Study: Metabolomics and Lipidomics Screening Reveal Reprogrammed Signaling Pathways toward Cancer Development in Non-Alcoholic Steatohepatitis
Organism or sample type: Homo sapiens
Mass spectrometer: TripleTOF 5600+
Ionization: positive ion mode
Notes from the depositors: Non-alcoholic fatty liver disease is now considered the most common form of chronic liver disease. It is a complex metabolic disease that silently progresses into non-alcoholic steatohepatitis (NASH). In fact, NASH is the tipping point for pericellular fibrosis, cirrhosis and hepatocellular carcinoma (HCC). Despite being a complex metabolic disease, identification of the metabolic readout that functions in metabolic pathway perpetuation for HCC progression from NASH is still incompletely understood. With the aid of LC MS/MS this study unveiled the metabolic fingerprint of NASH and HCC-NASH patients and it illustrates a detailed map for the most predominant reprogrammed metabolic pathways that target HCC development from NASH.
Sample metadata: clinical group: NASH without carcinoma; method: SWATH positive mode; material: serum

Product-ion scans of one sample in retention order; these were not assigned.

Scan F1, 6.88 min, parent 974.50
112.899:26
206.985:61
841.365:29
938.353:30
952.198:31
952.633:31
953.725:61
957.827:31
958.413:31
960.522:54
960.966:39
964.320:23
965.790:38
966.350:23
967.168:31
967.357:23
967.880:38
967.911:100
969.638:31
970.481:31
971.451:54
971.693:23

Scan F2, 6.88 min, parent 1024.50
1002.189:37
1004.483:56
1005.722:81
1006.095:100
1006.261:43
1006.434:75
1006.766:84
1007.011:28
1009.848:50
1010.280:50
1012.246:68
1012.412:25
1012.724:25
1013.725:25
1014.147:31
1014.722:44
1017.505:56
1018.469:47
1019.732:31
1020.439:38
1022.141:31
1022.355:25

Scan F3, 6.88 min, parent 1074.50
112.896:40
1007.489:59
1042.339:46
1054.146:53
1054.691:46
1054.886:49
1055.163:69
1055.463:61
1055.788:57
1055.995:83
1058.295:76
1058.704:61
1061.299:69
1063.507:100
1064.004:46
1064.459:73
1065.208:61
1068.270:61
1068.489:61
1070.593:84
1071.203:61
1072.113:76

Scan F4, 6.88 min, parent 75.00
51.025:6
53.002:14
53.039:4
56.050:4
57.036:3
59.050:100
60.050:5
60.081:5
61.031:10
65.040:3
69.045:7
70.052:3

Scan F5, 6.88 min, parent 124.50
57.034:6
58.066:64
59.049:24
59.073:20
65.039:15
69.071:11
70.066:22
71.065:10
72.080:7
73.065:9
77.040:12
79.055:16
81.071:7
84.081:8
91.055:10
93.053:7
106.068:7
109.012:9
109.077:7
114.093:47
118.087:100
119.088:13

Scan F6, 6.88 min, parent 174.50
77.038:21
84.958:18
91.053:23
103.036:19
105.071:25
114.087:19
115.053:19
120.080:24
129.064:18
130.064:26
133.066:31
135.044:42
143.111:18
146.060:18
149.024:53
156.099:20
157.093:26
161.096:22
162.112:100
163.038:24
168.080:21
170.096:20

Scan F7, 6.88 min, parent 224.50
91.054:19
93.067:19
103.054:18
117.067:25
118.064:25
120.078:39
129.067:22
133.086:26
143.074:25
146.063:19
149.022:100
159.066:48
165.056:25
177.053:26
188.069:38
191.002:21
205.157:49
207.115:37
209.153:20
214.089:19
219.171:27
220.181:41

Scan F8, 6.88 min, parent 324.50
59.057:34
89.059:43
98.984:59
112.896:71
133.085:64
175.034:74
191.008:38
197.927:60
263.148:49
265.131:74
283.173:87
284.178:34
297.159:100
301.156:33
305.160:88
307.017:33
317.120:85
317.191:40
319.144:56
320.113:47
321.134:82
322.122:70

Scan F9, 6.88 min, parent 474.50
147.064:25
149.053:12
207.032:20
221.083:41
281.052:19
295.104:29
341.016:87
342.016:28
343.016:17
369.119:28
371.118:17
429.092:62
430.087:22
431.084:17
444.151:12
445.122:100
446.118:46
447.120:24
459.177:19
462.148:21
463.144:13
467.168:12

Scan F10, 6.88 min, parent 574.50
157.107:9
195.109:9
209.140:14
237.137:20
320.162:37
409.221:34
417.213:91
418.221:16
419.214:14
426.246:28
431.207:12
448.225:16
553.279:12
554.261:15
555.305:43
556.282:100
557.293:42
558.282:11
571.485:11

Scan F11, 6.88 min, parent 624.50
221.086:16
222.083:6
267.000:10
281.047:14
282.049:7
295.105:6
355.071:54
356.071:15
357.071:20
594.247:12
610.183:99
610.329:6
611.184:58
611.273:100
612.186:42
612.268:36
613.186:17
613.278:9
614.184:6
617.276:22
618.294:9
619.294:10

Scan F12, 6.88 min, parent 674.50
341.018:35
342.015:25
355.067:38
356.076:28
357.069:25
429.090:100
430.089:27
431.085:41
573.313:82
574.307:28
595.285:24
617.273:85
618.265:20
618.300:31
619.291:54
627.239:37
633.260:50
649.231:29
650.226:38
657.229:32
661.319:38
671.174:34

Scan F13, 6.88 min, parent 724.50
112.895:17
114.894:14
206.984:21
208.992:13
543.167:11
545.164:15
573.028:10
595.289:13
617.277:100
618.282:36
634.257:14
635.259:19
705.139:11
710.245:22
710.302:14
711.264:14
712.384:27
713.358:17
714.196:12
715.162:12
716.405:23
717.363:26

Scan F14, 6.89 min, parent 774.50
112.897:21
206.982:31
281.054:20
283.051:18
617.285:45
633.257:40
634.255:21
649.216:18
651.196:21
751.351:34
754.815:19
755.348:36
756.333:30
758.225:100
759.229:90
760.227:65
760.361:56
761.229:50
762.221:27
764.218:19
769.330:29
772.258:15

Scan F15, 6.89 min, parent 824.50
206.985:35
304.737:13
355.070:10
595.309:16
614.726:11
617.263:19
684.426:12
709.155:12
756.803:12
788.329:16
804.344:13
806.907:13
807.131:13
808.131:25
814.415:53
814.921:100
815.321:13
815.430:30
817.362:32
819.315:29
820.372:43
820.862:13

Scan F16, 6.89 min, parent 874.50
524.243:27
586.500:28
611.283:29
617.286:63
698.806:31
767.845:33
769.314:78
815.998:34
840.873:64
852.408:43
855.350:60
856.308:65
856.426:60
857.172:52
859.217:39
860.338:100
862.318:39
865.748:43
866.388:43
869.375:35
871.367:35
872.455:69

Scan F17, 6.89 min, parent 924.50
206.978:39
617.269:47
633.253:45
902.166:27
904.367:40
904.881:40
905.409:100
906.332:20
907.267:20
909.297:27
909.498:40
910.235:47
910.422:27
912.344:68
912.846:50
913.394:81
913.907:41
914.432:27
915.355:27
916.243:54
916.419:40
920.485:20

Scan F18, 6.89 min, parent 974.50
112.895:37
206.980:63
633.240:47
821.037:43
945.238:53
945.398:46
957.714:58
957.985:92
959.979:54
960.447:77
960.990:100
961.426:62
964.576:35
965.809:70
966.861:69
967.173:43
967.493:39
967.528:47
967.983:54
969.335:62
970.008:54
971.499:70

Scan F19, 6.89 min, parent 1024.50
112.898:17
206.981:40
712.891:16
882.692:18
986.483:19
1000.420:29
1000.760:59
1005.397:19
1005.774:34
1006.148:22
1006.445:100
1006.754:15
1007.429:44
1009.489:15
1012.394:19
1012.947:15
1013.401:19
1015.520:15
1019.281:20
1020.486:62
1020.657:15
1022.501:15

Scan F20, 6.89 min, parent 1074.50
206.985:24
511.044:29
1036.859:30
1054.899:24
1056.146:24
1056.445:36
1058.066:24
1059.297:24
1062.250:30
1062.806:27
1065.004:30
1065.474:100
1066.433:60
1066.909:36
1067.402:46
1068.272:76
1069.400:48
1070.475:36
1070.819:30
1071.131:30
1071.471:52
1072.104:24

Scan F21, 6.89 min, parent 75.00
51.022:3
53.002:13
53.039:7
55.052:7
56.052:5
59.049:100
60.059:11
60.080:9
61.031:16
65.041:3
67.046:4
69.045:17
70.068:4

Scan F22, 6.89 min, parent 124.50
55.054:13
58.064:77
59.048:28
59.072:18
60.075:7
65.037:13
69.069:9
70.064:21
72.081:22
77.036:18
79.054:11
91.054:12
94.040:8
96.079:7
109.009:10
114.090:100
115.091:13
116.066:14
118.085:92
120.078:12
121.031:14
122.099:9

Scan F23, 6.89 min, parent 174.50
60.078:21
77.038:25
84.958:22
103.045:31
105.066:24
107.048:23
115.054:27
120.079:31
131.085:22
133.064:26
135.046:73
135.099:27
143.074:30
149.022:93
151.077:23
153.130:25
157.096:29
161.102:22
162.109:100
163.036:35
163.123:23
170.093:21

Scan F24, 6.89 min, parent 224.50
91.053:18
93.068:15
115.055:15
118.064:24
120.081:35
121.062:14
146.059:26
149.021:82
159.064:29
165.055:24
175.032:19
177.051:22
188.068:35
205.159:100
206.159:25
207.110:39
208.125:21
209.151:20
217.108:23
219.174:31
220.177:27
222.115:14

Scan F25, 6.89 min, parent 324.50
98.984:18
111.116:27
112.895:27
133.083:15
175.034:30
191.007:24
197.927:21
206.982:18
227.072:21
265.126:30
279.127:22
283.173:53
284.198:16
297.151:44
301.135:25
302.172:17
305.158:56
309.134:17
311.140:18
317.107:40
319.134:53
321.123:100

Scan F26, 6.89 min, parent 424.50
147.062:24
149.023:35
171.137:19
185.117:34
191.008:52
206.980:32
207.031:99
208.027:20
221.084:100
222.081:22
223.091:33
225.051:25
281.051:41
295.102:56
296.098:21
341.018:47
363.139:21
369.120:59
370.124:34
385.147:44
405.149:41
408.229:21

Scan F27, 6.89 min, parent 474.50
73.044:15
147.065:45
191.006:16
207.032:41
221.085:41
281.051:36
295.102:18
324.988:18
341.017:90
342.017:26
343.017:19
369.124:42
370.130:19
429.091:74
430.088:26
431.086:23
445.118:100
446.126:38
447.113:37
459.169:27
461.175:17
462.158:26

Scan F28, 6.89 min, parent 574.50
155.084:12
206.977:23
209.138:18
237.134:17
320.160:46
363.213:11
408.239:14
409.218:33
410.226:17
417.215:94
418.213:26
426.247:44
431.208:21
448.227:31
553.237:18
554.282:29
555.300:57
556.291:100
557.288:39
570.202:12

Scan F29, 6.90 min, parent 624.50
147.066:6
206.983:6
221.086:18
267.003:12
281.054:12
355.072:31
356.073:15
357.068:13
400.983:9
593.240:8
594.241:26
595.259:8
596.234:6
610.187:47
611.187:23
611.272:100
612.186:15
612.285:26
613.168:9
617.282:34
618.284:16
619.279:6

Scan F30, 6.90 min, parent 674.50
206.982:25
221.082:25
254.820:13
281.052:16
304.737:34
341.016:65
342.018:27
343.012:15
355.066:33
429.083:81
430.084:46
573.325:51
574.320:36
617.274:100
618.285:33
633.241:45
649.245:25
656.353:14
659.287:14
661.341:25
662.341:14
664.453:14

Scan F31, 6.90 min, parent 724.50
206.981:40
488.165:19
595.304:20
616.253:18
617.275:100
618.262:10
633.242:20
650.663:9
689.304:10
690.387:10
701.205:17
702.232:11
707.216:10
709.343:10
710.208:14
710.289:37
711.263:37
712.423:10
714.392:10
716.885:10
717.343:15
721.855:17

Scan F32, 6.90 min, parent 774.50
206.984:28
617.284:26
633.242:13
633.298:13
635.246:19
753.303:29
754.818:29
755.343:16
756.333:19
758.229:92
758.871:29
759.235:100
760.230:61
761.207:19
762.213:19
764.218:13
764.562:13
765.030:13
765.210:22
765.851:13
770.356:26
771.371:29

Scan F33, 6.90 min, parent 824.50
112.895:25
206.985:45
281.017:21
355.062:35
595.302:37
617.277:100
618.299:23
630.448:58
634.248:31
675.257:40
677.244:24
707.182:25
756.970:25
788.349:26
801.172:35
812.379:53
814.422:84
814.933:35
815.406:53
816.184:35
816.437:53
820.862:35

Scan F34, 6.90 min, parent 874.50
112.892:55
114.891:26
206.983:59
304.755:16
366.144:39
496.578:20
586.493:22
595.274:44
633.260:43
662.423:23
730.390:18
750.294:19
801.852:26
806.562:26
841.824:26
859.401:70
862.253:100
862.311:33
864.278:26
866.293:20
867.087:50
872.822:20

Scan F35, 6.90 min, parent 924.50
206.985:33
617.293:30
618.281:54
633.251:27
794.336:16
902.396:34
904.361:52
904.551:17
904.889:26
905.378:61
906.262:97
907.256:34
907.357:21
907.484:17
908.249:26
909.250:17
910.417:52
912.369:17
912.861:17
915.372:17
922.169:22
922.421:100

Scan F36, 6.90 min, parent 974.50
112.896:45
206.982:30
951.996:51
956.989:34
958.002:89
959.997:48
960.507:76
961.180:41
961.507:34
966.414:75
966.676:41
967.507:41
967.868:31
967.985:41
968.489:100
969.451:34
969.513:55
969.936:69
971.445:55
971.997:34
972.381:35
972.463:27

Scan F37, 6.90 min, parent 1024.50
112.895:19
206.984:38
617.278:22
880.297:19
946.167:33
985.423:22
1004.403:22
1005.753:79
1006.113:24
1006.430:100
1006.660:26
1006.747:39
1008.316:22
1009.287:19
1009.424:49
1012.934:26
1013.442:56
1017.902:19
1018.771:19
1019.759:34
1021.685:19
1022.241:19

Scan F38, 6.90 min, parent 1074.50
204.092:19
206.988:44
208.986:19
768.397:36
860.284:38
936.570:40
1031.037:56
1045.421:42
1052.171:14
1053.486:57
1055.463:43
1058.305:57
1062.434:71
1063.247:57
1067.808:57
1067.891:29
1070.774:65
1071.120:43
1071.493:100
1071.753:29
1071.818:29
1072.113:29

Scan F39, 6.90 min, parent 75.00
53.001:10
53.036:4
56.046:6
57.056:5
59.051:100
60.042:4
61.040:17
68.044:3
69.044:23

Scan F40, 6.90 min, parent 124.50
55.054:11
58.063:62
59.048:31
59.072:16
60.043:12
65.038:18
67.055:10
69.068:16
70.066:20
71.052:12
72.078:15
73.063:13
77.037:15
79.052:18
84.043:13
89.060:11
91.051:10
96.080:11
114.090:93
115.096:10
118.085:100
121.029:16

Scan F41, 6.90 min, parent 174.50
70.066:28
77.037:37
84.958:50
103.047:33
107.048:37
115.054:37
118.082:31
120.080:38
129.069:30
130.071:28
133.065:44
135.043:71
146.060:41
149.024:84
156.088:36
157.097:37
159.072:30
162.112:100
163.038:42
163.125:28
170.094:30
172.096:39

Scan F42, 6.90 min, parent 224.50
77.038:23
91.054:29
93.070:23
112.895:22
118.066:34
120.083:31
129.071:20
140.998:23
143.077:21
144.083:22
145.099:25
146.061:42
149.025:100
159.066:39
165.056:24
177.131:31
178.066:20
188.072:55
191.004:22
205.160:90
207.113:27
220.184:40

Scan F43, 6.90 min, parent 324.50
111.117:35
112.894:41
133.089:53
175.034:91
191.007:100
197.925:95
247.142:63
250.999:38
251.153:38
265.129:38
273.131:33
283.171:40
297.145:74
301.139:66
305.091:35
305.163:68
309.188:63
315.140:54
315.231:34
317.111:82
320.171:39
321.127:92

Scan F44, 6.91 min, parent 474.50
73.047:24
112.896:17
147.065:42
149.041:16
191.005:15
206.985:17
207.034:40
221.083:49
281.050:32
295.104:22
341.016:100
342.019:38
343.018:27
369.119:36
370.115:15
429.086:42
430.095:33
445.117:82
446.124:44
447.121:30
459.164:35
462.151:25

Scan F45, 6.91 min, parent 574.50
195.107:12
206.976:15
209.137:15
237.132:21
270.146:13
320.161:37
409.222:16
417.208:91
418.220:27
426.245:32
431.198:19
448.227:20
514.271:13
535.195:12
553.245:16
554.305:12
555.301:61
556.289:100
557.292:36
558.284:13
571.488:14
572.491:15

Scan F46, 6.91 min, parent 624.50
206.980:4
221.083:10
281.048:8
355.067:29
356.075:12
357.067:12
400.986:4
546.290:4
569.221:5
594.235:11
595.265:5
610.179:50
611.177:15
611.262:100
612.183:18
612.268:35
613.186:11
613.272:17
614.182:5
615.328:6
617.268:38
618.271:7

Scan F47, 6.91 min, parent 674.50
191.008:30
206.984:51
207.038:22
221.082:25
341.022:99
343.021:19
355.071:61
356.064:20
400.991:30
429.088:71
430.086:40
431.088:24
573.313:57
595.293:23
617.281:100
618.297:18
633.253:41
634.272:31
649.232:27
653.678:28
661.337:26
672.339:22

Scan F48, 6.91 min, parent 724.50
112.898:14
172.853:6
206.981:17
296.075:10
341.169:5
556.750:7
573.295:10
595.272:14
595.311:12
596.302:7
617.286:100
618.283:25
633.271:11
676.228:17
687.204:12
691.196:15
702.267:8
702.340:12
706.358:15
710.258:62
713.302:23
715.400:12

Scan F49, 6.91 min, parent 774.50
112.896:21
206.981:36
281.055:23
416.981:21
429.085:33
505.095:24
595.304:27
617.269:48
618.274:38
633.251:100
752.474:27
756.893:22
758.214:88
759.205:58
760.231:31
760.575:25
761.317:37
763.346:33
764.363:64
766.344:28
769.325:33
770.317:22

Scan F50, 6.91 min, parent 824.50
112.896:27
206.981:43
495.094:28
511.064:22
594.544:24
602.201:49
616.492:25
730.398:20
734.430:34
734.457:20
788.369:28
803.140:49
808.149:28
808.572:21
814.356:28
814.427:43
814.915:100
815.357:21
815.403:57
816.386:54
817.290:28
819.451:21

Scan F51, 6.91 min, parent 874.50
112.893:33
206.983:55
617.274:74
633.237:49
656.530:38
704.421:39
769.315:75
770.322:31
827.192:63
832.383:32
851.382:100
853.400:50
859.216:43
859.361:65
862.277:43
862.327:32
862.412:43
864.307:72
865.807:50
866.308:29
867.852:36
868.909:65

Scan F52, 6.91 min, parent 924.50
206.986:34
495.112:48
633.248:48
852.334:42
885.425:32
901.394:35
904.390:100
904.884:46
905.360:36
906.209:64
907.314:64
907.422:43
909.260:43
909.413:43
910.358:57
912.343:43
912.432:39
914.236:36
915.346:36
919.407:32
920.451:57
921.412:36

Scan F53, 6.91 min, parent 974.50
206.980:43
617.290:40
950.493:35
952.490:46
956.986:31
957.504:46
959.397:38
959.918:31
959.979:31
960.524:73
961.424:38
962.160:31
962.235:35
962.843:31
963.549:100
965.404:58
967.085:62
968.047:31
968.377:62
968.484:50
968.985:31
969.502:46

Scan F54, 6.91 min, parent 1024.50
206.984:44
617.278:44
923.250:24
1003.070:50
1004.475:25
1005.406:81
1005.677:25
1005.762:34
1006.097:100
1006.438:87
1006.768:37
1007.261:25
1013.739:31
1014.481:25
1015.110:25
1015.335:31
1016.240:50
1017.073:25
1017.542:25
1018.542:47
1019.089:56
1020.066:56

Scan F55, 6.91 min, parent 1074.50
112.893:40
206.981:39
617.273:77
958.413:43
1051.107:54
1053.447:41
1057.138:45
1057.818:36
1058.473:100
1058.728:36
1062.416:64
1063.438:36
1064.490:36
1065.489:55
1067.365:37
1067.975:37
1068.256:55
1069.004:73
1070.459:55
1070.785:87
1071.110:55
1072.271:46

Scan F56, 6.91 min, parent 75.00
53.001:12
53.039:5
59.049:100
60.044:8
61.033:8
69.043:22
72.081:3

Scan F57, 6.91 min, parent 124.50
55.016:9
55.054:18
58.064:69
59.048:39
59.071:15
65.037:30
67.052:9
69.070:8
70.065:28
72.079:8
73.063:13
77.037:16
79.052:18
81.067:10
84.078:8
109.010:13
114.090:81
116.068:10
117.067:10
118.085:100
119.091:9
121.028:16

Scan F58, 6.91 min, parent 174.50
81.070:22
84.960:22
91.054:25
93.067:21
105.071:27
115.057:29
118.066:22
120.082:36
121.029:27
133.064:39
135.045:51
135.101:22
136.073:23
141.067:22
142.068:24
143.076:29
144.085:23
149.025:85
151.096:22
162.113:100
163.119:30
170.100:31

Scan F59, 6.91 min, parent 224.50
77.039:23
91.055:21
93.070:15
115.053:19
117.067:16
118.065:43
120.082:18
121.029:16
143.073:23
144.082:23
146.061:63
149.025:48
159.068:18
165.056:18
175.036:18
188.071:100
189.076:20
203.057:21
205.160:61
207.114:25
219.174:16
220.182:29

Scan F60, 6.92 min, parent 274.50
120.081:7
133.088:3
149.024:100
150.027:10
166.087:5
195.116:3
205.087:7
252.153:3
253.165:4
258.110:5
270.281:4

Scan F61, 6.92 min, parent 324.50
103.039:36
111.117:29
112.896:31
175.034:86
188.071:46
191.008:97
191.089:30
198.110:30
199.156:27
206.981:49
223.063:33
247.145:47
267.123:28
283.179:57
297.159:33
301.141:61
303.158:35
305.156:50
306.152:29
311.124:31
317.148:41
321.137:100

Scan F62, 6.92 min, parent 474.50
147.066:30
191.007:20
207.032:27
221.083:40
223.079:15
281.053:42
295.101:27
324.981:16
341.019:100
342.017:35
343.017:24
344.017:18
369.120:22
370.128:16
429.088:56
430.090:15
431.090:18
445.123:60
446.121:44
447.117:26
459.169:30
462.165:20

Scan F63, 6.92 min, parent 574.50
112.894:9
157.107:12
191.005:8
206.987:12
209.138:10
221.090:8
237.132:16
270.149:11
320.160:28
406.197:9
409.226:22
417.210:65
418.214:10
426.244:35
439.195:8
448.224:14
553.266:12
555.301:61
556.290:100
557.292:22
558.295:12
563.330:10
